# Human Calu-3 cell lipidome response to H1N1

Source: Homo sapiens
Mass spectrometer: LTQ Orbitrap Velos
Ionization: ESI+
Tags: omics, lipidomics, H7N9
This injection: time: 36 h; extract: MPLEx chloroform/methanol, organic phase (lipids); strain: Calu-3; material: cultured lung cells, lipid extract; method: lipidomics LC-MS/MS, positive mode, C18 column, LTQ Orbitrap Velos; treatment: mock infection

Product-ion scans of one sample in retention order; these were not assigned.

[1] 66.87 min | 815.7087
mass | abundance (%)
183.9892 | 100.00
364.2634 | 10.92
365.3122 | 5.82
392.2817 | 24.15
393.3335 | 18.38
423.4669 | 8.95
424.4307 | 8.51
452.4232 | 7.57
476.3406 | 18.43
477.4791 | 18.65
494.5038 | 7.34
797.7244 | 41.80
798.7568 | 6.53

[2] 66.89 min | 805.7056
mass | abundance (%)
124.9999 | 4.81
146.9820 | 4.80
184.0730 | 100.00
185.0769 | 33.96
186.0774 | 24.98
187.0803 | 8.26

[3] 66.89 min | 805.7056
mass | abundance (%)
184.0023 | 100.00
185.0060 | 48.71
230.1145 | 29.13
388.3418 | 21.72
475.5430 | 35.74
487.4115 | 27.98
549.4789 | 22.78
550.6352 | 64.01
622.8391 | 24.84
623.5581 | 33.79
626.7086 | 34.18
660.7090 | 22.13
682.7371 | 98.00
696.8904 | 32.18
747.5723 | 84.18
748.7802 | 59.42
749.8606 | 39.84
763.8391 | 75.44
764.6500 | 33.89
784.3794 | 34.94
788.5940 | 61.67
789.6519 | 71.04

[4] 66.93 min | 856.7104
mass | abundance (%)
183.9918 | 100.00
185.0176 | 10.29
186.0904 | 4.52
715.8558 | 6.84

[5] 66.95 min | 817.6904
mass | abundance (%)
184.0125 | 100.00
184.9843 | 17.37
758.3392 | 5.92
799.7698 | 4.02

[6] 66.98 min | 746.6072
mass | abundance (%)
183.9815 | 100.00
184.9727 | 16.83
603.6428 | 9.93
729.6458 | 6.47

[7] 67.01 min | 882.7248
mass | abundance (%)
184.0352 | 100.00
185.1066 | 22.95
185.9423 | 6.08
488.5255 | 4.69
504.4758 | 6.67
546.4539 | 4.67
593.5905 | 7.21
594.4339 | 6.36
599.5588 | 7.78
616.3687 | 11.92
618.4043 | 5.60
653.6531 | 4.77
675.7732 | 14.89
741.6844 | 7.88
795.4865 | 8.14
822.6013 | 11.31
823.7375 | 63.23
839.7561 | 16.90
853.2952 | 8.19
855.0697 | 8.82
864.7319 | 27.34
865.9161 | 11.39

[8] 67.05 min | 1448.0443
mass | abundance (%)
574.7367 | 14.82
601.5328 | 60.74
800.0542 | 22.92
830.7598 | 26.56
847.4987 | 73.68
848.5248 | 72.12
849.5566 | 75.44
850.6206 | 62.89
857.6490 | 19.03
863.0728 | 25.12
873.4597 | 41.31
874.5438 | 40.99
875.4773 | 100.00
876.6536 | 49.07
882.6958 | 23.63
928.8262 | 17.79
1163.8420 | 31.20
1238.1071 | 26.81
1311.7959 | 28.30
1391.3793 | 27.10
1416.5844 | 38.13
1431.2267 | 23.16

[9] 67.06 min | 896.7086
mass | abundance (%)
184.0126 | 100.00
208.0208 | 6.67
465.0621 | 6.88
492.4655 | 18.08
493.6974 | 6.60
591.7498 | 11.51
606.4650 | 4.37
614.5596 | 13.50
615.5358 | 8.74
634.4982 | 5.52
662.4031 | 5.21
689.7931 | 29.76
711.7935 | 10.47
713.3480 | 6.23
798.8315 | 16.71
809.7198 | 18.74
836.8855 | 9.24
837.8354 | 12.34
853.7463 | 6.09
878.3026 | 11.85
878.9701 | 12.93
887.9298 | 11.16

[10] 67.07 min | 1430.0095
mass | abundance (%)
577.6195 | 14.01
578.6343 | 15.73
579.6497 | 10.30
774.4521 | 4.05
777.1438 | 4.32
827.4852 | 6.67
851.6561 | 82.71
852.5790 | 100.00
853.5457 | 83.64
860.2939 | 4.00
1292.0647 | 7.35
1411.9922 | 16.00

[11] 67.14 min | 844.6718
mass | abundance (%)
184.0873 | 100.00
185.0718 | 7.84
464.4723 | 4.58
659.8322 | 5.39
703.7759 | 8.59
785.6892 | 34.96
814.6373 | 6.82
826.8928 | 15.42

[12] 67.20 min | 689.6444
mass | abundance (%)
239.1952 | 10.25
265.2664 | 5.23
349.3703 | 23.57
359.4043 | 17.19
377.4095 | 100.00
405.4235 | 11.39
415.4548 | 5.09
433.4510 | 45.25
615.6865 | 10.72
671.7339 | 6.76

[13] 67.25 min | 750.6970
mass | abundance (%)
184.0730 | 100.00
185.0766 | 26.20
186.0774 | 11.92
387.2883 | 5.20

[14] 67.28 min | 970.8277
mass | abundance (%)
389.1693 | 3.67
488.3802 | 4.09
504.4100 | 4.28
537.4660 | 5.24
574.4404 | 4.43
575.5750 | 14.00
632.5706 | 3.84
670.6953 | 6.02
688.4534 | 8.20
698.9268 | 4.56
787.7068 | 4.28
876.5858 | 3.77
895.1774 | 4.40
907.7993 | 8.38
910.6827 | 14.25
911.5999 | 17.66
933.7740 | 3.76
940.3722 | 4.32
950.6842 | 3.84
952.4443 | 46.63
953.2838 | 6.73
970.8373 | 100.00

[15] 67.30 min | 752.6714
mass | abundance (%)
362.3064 | 16.46
364.3049 | 18.47
392.2366 | 73.77
393.3216 | 45.42
420.3315 | 21.62
426.2177 | 22.13
453.4951 | 41.90
454.4547 | 38.35
479.3918 | 36.75
480.4503 | 35.65
481.4070 | 17.43
482.3359 | 27.42
494.5986 | 16.38
536.5778 | 31.94
564.5374 | 36.01
577.5343 | 14.20
578.6725 | 19.73
592.5635 | 20.11
655.4750 | 54.27
708.6809 | 21.44
710.4594 | 31.46
735.4053 | 100.00

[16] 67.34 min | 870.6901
mass | abundance (%)
184.0382 | 100.00
217.1693 | 6.02
460.3745 | 8.16
461.2276 | 8.03
462.3305 | 26.68
464.4394 | 8.88
490.3999 | 10.57
492.4904 | 13.14
503.1654 | 8.83
558.3087 | 20.02
569.7063 | 7.77
572.4640 | 7.83
589.7048 | 8.09
614.5002 | 17.45
724.8335 | 14.79
746.7340 | 63.95
811.5558 | 33.45
812.8020 | 8.64
851.9662 | 17.10
852.9327 | 25.74
853.7473 | 12.08
861.3083 | 11.08

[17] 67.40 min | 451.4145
mass | abundance (%)
135.0040 | 6.97
307.2803 | 8.08
377.3994 | 100.00
433.4375 | 22.52

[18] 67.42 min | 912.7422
mass | abundance (%)
349.2047 | 11.06
461.0867 | 25.36
487.2831 | 13.82
488.1990 | 19.30
545.3992 | 11.99
572.8511 | 12.06
574.2924 | 18.16
621.5228 | 13.15
627.5479 | 28.98
629.5564 | 43.26
630.5403 | 63.33
631.4955 | 13.72
654.6940 | 11.82
655.7062 | 21.69
658.3665 | 11.04
729.5764 | 15.88
853.8331 | 28.64
886.4580 | 11.97
893.8561 | 79.02
894.8153 | 100.00
903.2109 | 11.16
910.6124 | 13.87

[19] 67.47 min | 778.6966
mass | abundance (%)
184.0417 | 50.50
185.0314 | 40.35
377.2627 | 7.59
465.3776 | 21.45
612.5298 | 33.20
654.7164 | 100.00
718.7054 | 16.05
737.4863 | 9.69
760.8578 | 41.96

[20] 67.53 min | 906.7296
mass | abundance (%)
183.9978 | 100.00
184.8700 | 5.80
592.6555 | 10.65
631.7875 | 4.19
723.7438 | 7.46
846.8169 | 8.25
847.7024 | 37.38
863.7281 | 10.28

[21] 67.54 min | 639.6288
mass | abundance (%)
177.0763 | 6.98
210.0859 | 8.48
284.2071 | 27.50
366.2936 | 8.21
387.4023 | 18.00
401.3964 | 34.57
412.3287 | 9.06
432.2232 | 8.44
521.4426 | 11.46
522.5010 | 10.86
527.3940 | 20.83
549.7845 | 9.26
573.7467 | 8.10
582.4682 | 14.38
583.3340 | 54.28
598.4632 | 24.78
602.2729 | 7.46
611.5323 | 11.61
621.6583 | 100.00
622.5400 | 32.58
623.6428 | 9.71
630.6192 | 17.06

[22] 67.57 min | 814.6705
mass | abundance (%)
184.2056 | 42.44
294.2470 | 30.28
348.2504 | 64.47
405.0826 | 69.44
421.4106 | 21.94
476.4414 | 89.16
503.2691 | 92.19
576.2786 | 89.58
585.4305 | 58.88
691.7593 | 50.65
717.0084 | 37.79
717.6198 | 21.14
730.9429 | 37.12
756.9377 | 37.19
771.3684 | 100.00
774.0809 | 32.79
778.5897 | 41.47
787.0793 | 53.95
795.8574 | 60.00
798.6874 | 19.52
800.1379 | 76.14

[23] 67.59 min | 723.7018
mass | abundance (%)
153.1880 | 4.76
235.7384 | 3.79
411.2535 | 10.69
428.9381 | 2.31
445.3818 | 2.05
453.5168 | 3.36
466.3912 | 2.88
471.1165 | 3.10
481.3602 | 3.92
493.4117 | 3.91
581.9363 | 2.44
663.3263 | 3.12
690.3040 | 2.96
702.1949 | 3.92
705.0861 | 6.76
706.3715 | 16.89
708.4163 | 5.24
723.7074 | 100.00

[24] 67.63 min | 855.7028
mass | abundance (%)
184.0221 | 100.00
185.0308 | 14.16
505.3551 | 4.15
796.6942 | 4.13

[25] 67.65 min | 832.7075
mass | abundance (%)
183.9889 | 100.00
184.9929 | 29.42
185.9956 | 8.97
691.6343 | 15.12

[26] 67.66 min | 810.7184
mass | abundance (%)
120.9656 | 5.06
146.9818 | 26.59
184.0730 | 100.00
207.9976 | 12.83
264.2682 | 13.38
605.5402 | 5.44
627.5275 | 12.02
751.5699 | 5.56

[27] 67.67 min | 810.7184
mass | abundance (%)
527.2617 | 5.82
550.8492 | 5.03
556.5968 | 8.32
572.6257 | 4.16
618.8459 | 8.26
630.6051 | 21.34
632.8887 | 8.65
648.7984 | 6.96
712.6466 | 4.39
751.5975 | 100.00
752.6437 | 4.70
767.6862 | 5.72
792.8500 | 10.14
793.5992 | 7.35
795.8645 | 6.54

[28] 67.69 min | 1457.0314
mass | abundance (%)
308.1512 | 27.25
394.1849 | 22.07
553.1694 | 24.15
577.7082 | 39.68
580.6852 | 26.65
754.5171 | 22.13
830.6517 | 56.95
851.5656 | 58.39
852.5863 | 100.00
853.5078 | 73.15
855.5896 | 63.93
863.6134 | 30.72
880.6315 | 81.12
881.7338 | 36.15
883.3193 | 32.82
894.5282 | 22.09
895.5045 | 34.88
1111.9636 | 34.14
1377.0553 | 46.35
1377.9772 | 36.12
1398.4923 | 34.26
1440.0323 | 34.57

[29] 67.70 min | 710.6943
mass | abundance (%)
266.2567 | 5.99
301.2888 | 4.49
386.3158 | 5.20
426.4113 | 7.11
431.2290 | 5.75
466.4642 | 4.68
472.5299 | 6.60
564.6395 | 12.65
578.4307 | 6.90
612.6727 | 8.14
650.2518 | 4.86
651.7473 | 8.65
653.6858 | 6.02
667.6226 | 5.59
675.0289 | 5.96
675.7352 | 24.27
679.9835 | 5.38
692.0260 | 7.51
692.7079 | 100.00
693.6505 | 62.65
694.3586 | 9.37
701.8944 | 14.39

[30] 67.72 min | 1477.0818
mass | abundance (%)
599.5966 | 5.09
601.5567 | 25.63
602.5949 | 20.79
603.5015 | 6.56
858.5671 | 4.21
873.4716 | 10.42
874.6531 | 14.20
875.5480 | 100.00
876.5211 | 88.43
877.5625 | 9.94
1459.2445 | 4.71
